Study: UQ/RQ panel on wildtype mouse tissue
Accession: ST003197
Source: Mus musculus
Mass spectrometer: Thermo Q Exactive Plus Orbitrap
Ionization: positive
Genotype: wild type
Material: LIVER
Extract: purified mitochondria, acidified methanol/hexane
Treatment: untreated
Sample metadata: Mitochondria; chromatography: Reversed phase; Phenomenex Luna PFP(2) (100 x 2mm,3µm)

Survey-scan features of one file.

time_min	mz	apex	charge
6.59	663.5	2.8e5	-
6.62	950.8	1.3e5	-
6.64	666.6	1.4e5	-
6.65	638.6	1.8e5	-
6.65	680.5	1.4e5	-
6.69	669.6	1.3e5	-
6.73	668.6	2.9e5	1
6.74	663.5	2.7e5	1
6.74	638.6	1.9e5	1
6.74	680.5	1.4e5	1
6.76	696.7	2.4e5	1
6.77	663.5	2.4e5	-
6.77	874.8	1.4e5	1
6.79	663.5	2.1e5	-
6.80	875.8	1.4e5	1
6.82	900.8	3.3e5	-
6.83	921.7	4.4e5	1
6.83	874.8	4.1e5	-
6.84	905.8	6.7e5	1
6.86	895.7	6.2e5	1
6.86	832.2	2.5e5	1
6.86	901.8	2.4e5	1
6.86	603.5	1.1e5	1
6.89	874.8	6.7e5	1
6.91	869.7	2.2e5	-
6.92	879.7	1.1e6	1
6.92	876.8	1.6e5	1
6.93	834.2	5.3e5	1
6.93	853.7	3.7e5	1
6.93	848.8	2.2e5	1
6.94	832.2	7.5e5	1
6.95	869.7	3.0e5	1
6.98	663.5	2.2e5	-
6.99	630.6	1.0e5	1
7.00	666.6	1.6e5	-
7.09	663.5	2.3e5	-
7.09	680.5	1.2e5	-
7.17	663.5	2.3e5	-
7.23	680.5	1.3e5	-
7.26	663.5	2.3e5	1
7.27	680.5	1.2e5	-
7.35	680.5	1.1e5	-
7.35	902.8	1.1e5	1
7.36	663.5	2.2e5	-
7.41	881.8	2.9e5	-
7.41	603.5	1.2e5	1
7.42	923.7	3.8e5	1
7.42	933.8	1.0e5	1
7.43	908.8	3.0e5	-
7.43	902.8	2.3e5	1
7.46	907.8	4.8e5	-
7.46	897.7	4.4e5	-
7.46	876.8	3.2e5	-
7.49	881.8	6.7e5	1
7.49	876.8	3.4e5	1
7.49	898.7	3.2e5	1
7.53	897.7	4.0e5	-
7.59	871.7	1.5e5	1
7.60	855.7	2.0e5	1
7.61	850.8	1.1e5	-
7.63	663.5	2.1e5	-
7.69	663.5	2.3e5	-
7.69	603.5	1.2e5	-
7.72	680.5	1.2e5	-
7.77	663.5	2.3e5	-
7.79	680.5	1.2e5	1
7.81	663.5	1.9e5	-
7.98	680.5	1.1e5	-
8.01	663.5	2.0e5	1
8.02	663.5	2.0e5	-
8.02	680.5	1.1e5	-
8.03	663.5	1.5e5	-
8.09	603.5	1.1e5	1
8.09	663.5	2.0e5	-
8.09	663.5	1.7e5	-
8.11	680.5	1.0e5	-
8.12	663.5	1.7e5	-
8.13	906.3	2.3e5	-
8.13	663.5	1.9e5	-
8.13	603.5	1.0e5	-
8.15	906.3	2.6e5	-
8.15	663.5	1.9e5	1
8.17	908.3	2.0e5	-
8.18	906.3	2.8e5	1
8.18	909.3	1.4e5	-
8.18	603.5	1.1e5	1
8.19	680.5	1.1e5	1
8.20	603.5	1.0e5	-
8.20	663.5	2.1e5	-
8.21	680.5	1.1e5	1
8.24	663.5	2.0e5	-
8.25	925.8	1.3e5	-
8.26	680.5	1.2e5	-
8.26	603.5	1.1e5	-
8.27	663.5	2.0e5	1
8.28	909.8	1.2e5	1
8.29	663.5	2.0e5	1
8.30	680.5	1.2e5	-
8.31	680.5	1.1e5	-
8.31	603.5	1.1e5	1
